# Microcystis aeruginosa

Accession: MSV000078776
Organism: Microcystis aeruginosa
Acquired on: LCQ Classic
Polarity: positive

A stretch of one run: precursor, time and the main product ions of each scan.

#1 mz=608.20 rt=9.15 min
{"ions": [[264.7443, 0.039], [308.8961, 0.035], [326.3212, 0.043], [459.2067, 0.023], [503.0921, 0.033], [547.0173, 0.127], [549.9919, 0.037], [572.8204, 0.052], [590.9928, 1.000]]}

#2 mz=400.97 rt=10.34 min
{"ions": [[313.8375, 1.000], [357.0322, 0.704], [392.3729, 0.062]]}

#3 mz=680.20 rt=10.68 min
{"ions": [[417.9482, 0.029], [484.6727, 0.046], [487.9052, 0.047], [503.0027, 0.354], [509.0981, 0.097], [517.9697, 0.022], [603.8823, 0.031], [635.1465, 0.071], [637.1675, 1.000], [652.0875, 0.058], [661.9993, 0.184], [663.1462, 0.117]]}

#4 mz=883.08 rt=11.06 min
{"ions": [[379.0743, 0.025], [403.1030, 0.024], [550.2034, 0.023], [578.0482, 0.040], [589.0796, 0.077], [607.1193, 0.042], [635.2032, 0.265], [637.1917, 0.113], [645.2170, 0.055], [655.1394, 0.047], [663.1038, 1.000], [681.0975, 0.164], [688.0485, 0.057], [706.0569, 0.070], [837.0194, 0.027], [855.0548, 0.082], [865.0664, 0.165]]}

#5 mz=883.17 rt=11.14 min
{"ions": [[485.9896, 0.026], [549.8740, 0.021], [578.2113, 0.024], [588.8691, 0.048], [607.0769, 0.026], [635.1304, 0.334], [637.2656, 0.114], [645.1274, 0.057], [654.9800, 0.046], [663.0967, 1.000], [681.1218, 0.108], [688.0616, 0.044], [706.1938, 0.070], [837.3744, 0.021], [855.1245, 0.084], [865.0448, 0.214]]}

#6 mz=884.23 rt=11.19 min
{"ions": [[509.0656, 0.039], [555.9065, 0.042], [578.1152, 0.030], [582.1624, 0.037], [588.9963, 0.043], [591.1443, 0.042], [604.1113, 0.044], [635.2500, 0.083], [636.1986, 0.083], [637.2247, 0.097], [638.0946, 0.041], [645.2323, 0.038], [650.9779, 0.051], [652.1812, 0.029], [663.1035, 1.000], [664.0120, 0.193], [681.1704, 0.146], [682.0533, 0.085], [706.1777, 0.046], [855.3557, 0.110], [865.0826, 0.247], [865.9435, 0.040]]}

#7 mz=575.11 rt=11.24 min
{"ions": [[212.7826, 0.241], [266.8727, 0.067], [294.8470, 0.035], [334.9330, 0.081], [359.9612, 0.027], [362.8670, 0.234], [506.8932, 1.000]]}

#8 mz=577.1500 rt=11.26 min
{"ions": [[212.7952, 0.279], [213.8580, 0.119], [214.8070, 0.067], [266.8657, 0.039], [267.9445, 0.046], [294.7941, 0.038], [295.7441, 0.026], [334.9751, 0.050], [335.9607, 0.045], [360.0507, 0.026], [362.8563, 0.145], [363.8542, 0.177], [507.0176, 0.229], [507.9371, 1.000], [508.8821, 0.309]]}

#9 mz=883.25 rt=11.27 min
{"ions": [[558.9905, 0.047], [560.9280, 0.074], [589.0249, 0.334], [589.9929, 0.042], [606.9829, 0.065], [632.9937, 0.065], [635.1001, 0.208], [637.2617, 0.143], [641.9363, 0.051], [653.1359, 0.372], [661.0637, 0.142], [663.1633, 0.205], [670.0244, 0.047], [679.0735, 0.355], [688.0637, 0.703], [697.0480, 0.071], [706.1621, 0.093], [810.6521, 0.052], [837.0591, 0.121], [847.2517, 0.059], [854.9928, 0.123], [865.1584, 1.000]]}

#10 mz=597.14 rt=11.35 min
{"ions": [[382.0508, 0.082], [437.0466, 0.656], [527.0566, 1.000]]}

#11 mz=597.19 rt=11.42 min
{"ions": [[382.1281, 0.093], [437.0692, 0.719], [527.0552, 1.000]]}

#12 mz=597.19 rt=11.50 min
{"ions": [[382.0652, 0.105], [437.0470, 0.701], [501.2274, 0.022], [527.0706, 1.000]]}

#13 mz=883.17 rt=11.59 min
{"ions": [[293.8954, 0.034], [315.0696, 0.096], [373.8662, 0.060], [418.2209, 0.034], [431.9937, 0.054], [457.7350, 0.044], [588.6670, 0.067], [589.2820, 0.110], [606.8403, 0.065], [634.9368, 0.200], [637.1740, 0.053], [653.0063, 0.061], [663.1322, 1.000], [666.9396, 0.031], [679.1335, 0.063], [680.9498, 0.048], [688.3256, 0.056], [724.5232, 0.062], [774.1442, 0.037], [780.0012, 0.058], [855.2861, 0.162], [864.9072, 0.328]]}

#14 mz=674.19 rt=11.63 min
{"ions": [[197.9127, 0.030], [214.8926, 0.103], [266.9167, 0.025], [294.8641, 0.033], [311.9262, 1.000], [362.9415, 0.048], [458.9742, 0.057], [605.9104, 0.704]]}

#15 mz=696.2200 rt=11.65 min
{"ions": [[481.0745, 0.032], [536.1343, 0.503], [626.1724, 1.000], [627.1737, 0.028]]}

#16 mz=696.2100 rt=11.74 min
{"ions": [[334.1124, 0.020], [481.1446, 0.035], [536.1388, 0.498], [626.1420, 1.000]]}

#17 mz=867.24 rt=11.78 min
{"ions": [[378.9464, 0.057], [405.0277, 0.109], [461.8857, 0.136], [503.1135, 0.048], [562.9702, 0.044], [573.0775, 0.237], [574.1013, 0.034], [587.1191, 0.029], [591.0725, 0.082], [619.1987, 0.054], [635.1382, 0.326], [637.1445, 1.000], [644.1533, 0.026], [644.9985, 0.038], [663.0947, 0.699], [672.1055, 0.180], [681.1462, 0.047], [690.0964, 0.207], [704.1477, 0.036], [821.1180, 0.108], [839.0961, 0.285], [849.1460, 0.434]]}

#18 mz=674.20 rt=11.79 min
{"ions": [[214.8008, 0.109], [294.7540, 0.023], [311.9152, 1.000], [362.9041, 0.052], [458.9695, 0.073], [605.9141, 0.722]]}

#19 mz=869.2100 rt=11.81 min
{"ions": [[379.0023, 0.158], [380.0171, 0.098], [406.0531, 0.101], [564.1060, 0.110], [573.3214, 0.125], [574.0808, 0.265], [575.0151, 0.100], [636.0928, 0.357], [637.1777, 0.469], [638.1643, 1.000], [639.1608, 0.126], [663.1270, 0.289], [664.1538, 0.646], [665.1472, 0.132], [672.0369, 0.133], [673.1060, 0.465], [691.1763, 0.143], [822.1799, 0.177], [840.1375, 0.448], [841.1414, 0.118], [850.1608, 0.923], [851.2024, 0.263]]}

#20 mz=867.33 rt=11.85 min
{"ions": [[370.9794, 0.029], [378.9911, 0.064], [404.9631, 0.062], [461.9227, 0.098], [548.0393, 0.028], [563.0775, 0.047], [573.0503, 0.212], [574.0308, 0.037], [587.0981, 0.046], [591.0349, 0.061], [619.2051, 0.046], [635.2158, 0.319], [637.1454, 1.000], [644.1665, 0.036], [663.1086, 0.710], [672.0781, 0.200], [681.1772, 0.096], [690.0671, 0.175], [695.2086, 0.032], [821.1155, 0.129], [839.1499, 0.261], [849.1508, 0.426]]}

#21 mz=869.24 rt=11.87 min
{"ions": [[404.9400, 0.087], [405.9806, 0.098], [461.9008, 0.137], [462.8706, 0.111], [573.0991, 0.082], [574.1270, 0.244], [575.0291, 0.140], [636.1885, 0.242], [637.2102, 0.301], [638.1663, 1.000], [639.1852, 0.326], [663.0928, 0.199], [664.0444, 0.605], [665.1047, 0.214], [673.1423, 0.201], [690.4347, 0.098], [691.1582, 0.142], [823.1304, 0.088], [840.0497, 0.187], [841.0225, 0.175], [850.0062, 0.669], [851.1382, 0.259]]}

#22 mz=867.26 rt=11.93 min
{"ions": [[378.9878, 0.038], [405.0272, 0.075], [461.8769, 0.087], [503.0607, 0.032], [548.0620, 0.026], [563.1196, 0.048], [573.0007, 0.203], [578.0911, 0.031], [591.0488, 0.096], [619.2451, 0.099], [635.1815, 0.331], [637.1715, 1.000], [644.2299, 0.041], [663.1122, 0.683], [672.0724, 0.213], [681.0706, 0.068], [690.0054, 0.245], [703.9253, 0.028], [782.0747, 0.037], [821.0690, 0.070], [839.1377, 0.213], [849.1433, 0.444]]}

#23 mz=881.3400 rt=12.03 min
{"ions": [[379.1181, 0.039], [385.0145, 0.043], [405.0090, 0.080], [461.9417, 0.101], [516.9973, 0.033], [545.1549, 0.037], [563.0562, 0.042], [573.0356, 0.252], [591.0510, 0.061], [619.2061, 0.035], [633.3047, 0.043], [649.2124, 0.301], [651.1829, 1.000], [658.1707, 0.042], [659.2220, 0.047], [677.1261, 0.743], [686.0999, 0.187], [695.1750, 0.095], [704.1345, 0.202], [835.2052, 0.061], [853.1084, 0.286], [863.1526, 0.427]]}

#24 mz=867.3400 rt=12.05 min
{"ions": [[379.0184, 0.054], [405.0469, 0.046], [461.8924, 0.052], [544.8845, 0.029], [547.7102, 0.027], [572.9985, 0.295], [573.9648, 0.074], [577.9193, 0.025], [591.0577, 0.125], [619.0962, 0.049], [635.1345, 0.279], [637.1475, 1.000], [645.0933, 0.053], [663.0916, 0.608], [672.0953, 0.159], [681.1538, 0.054], [690.0792, 0.104], [805.0552, 0.031], [821.0737, 0.047], [839.0664, 0.295], [848.4487, 0.030], [849.1868, 0.397]]}

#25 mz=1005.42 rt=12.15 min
{"ions": [[699.2145, 0.027], [724.2034, 0.058], [727.2483, 0.161], [745.2603, 0.129], [756.1398, 0.048], [807.3005, 0.046], [844.2726, 0.135], [870.1808, 0.052], [888.1862, 1.000], [906.1920, 0.148], [961.2117, 0.089], [977.2896, 0.024], [987.2614, 0.542], [988.2770, 0.147]]}

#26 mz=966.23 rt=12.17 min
{"ions": [[403.9065, 0.060], [444.8657, 0.062], [567.0582, 0.039], [684.1240, 0.028], [749.1315, 0.469], [750.2241, 0.084], [767.0768, 1.000], [768.1221, 0.177], [848.0242, 0.057], [866.0267, 0.020], [947.2218, 0.023]]}

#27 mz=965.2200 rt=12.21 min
{"ions": [[281.9991, 0.062], [559.2510, 0.074], [619.0459, 0.058], [641.0146, 0.100], [668.2832, 0.085], [684.2361, 0.050], [687.4180, 0.068], [688.1877, 0.060], [736.0292, 0.119], [749.1121, 0.435], [766.9830, 1.000], [848.1110, 0.050], [865.1698, 0.062], [947.0532, 0.037]]}

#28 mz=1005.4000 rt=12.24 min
{"ions": [[706.3494, 0.275], [727.2783, 0.172], [797.0659, 0.089], [888.0559, 1.000], [906.1821, 0.040], [961.0140, 0.490], [987.4542, 0.405]]}

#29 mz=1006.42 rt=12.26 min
{"ions": [[581.0013, 0.040], [688.7969, 0.028], [699.6969, 0.028], [706.8645, 0.029], [724.9806, 0.040], [727.0315, 0.095], [728.2911, 0.079], [745.7371, 0.069], [746.4235, 0.082], [757.3870, 0.035], [844.5184, 0.036], [845.2181, 0.097], [871.1819, 0.038], [872.0869, 0.051], [875.3156, 0.026], [888.1267, 0.152], [889.1060, 1.000], [907.2140, 0.119], [962.2213, 0.106], [971.3431, 0.026], [988.2566, 0.528], [989.2701, 0.102]]}

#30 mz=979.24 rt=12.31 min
{"ions": [[373.0658, 0.158], [404.2297, 0.426], [441.0326, 0.277], [485.9746, 0.271], [541.8966, 0.184], [570.8102, 0.228], [690.9133, 0.338], [692.1311, 0.353], [700.9312, 0.365], [715.3744, 0.232], [718.9297, 0.244], [720.3599, 0.137], [763.3054, 0.404], [781.0880, 1.000], [781.9325, 0.163], [818.4899, 0.156], [833.8662, 0.160], [891.2212, 0.406], [921.1361, 0.202], [960.9089, 0.312], [961.7522, 0.217], [962.5159, 0.290]]}
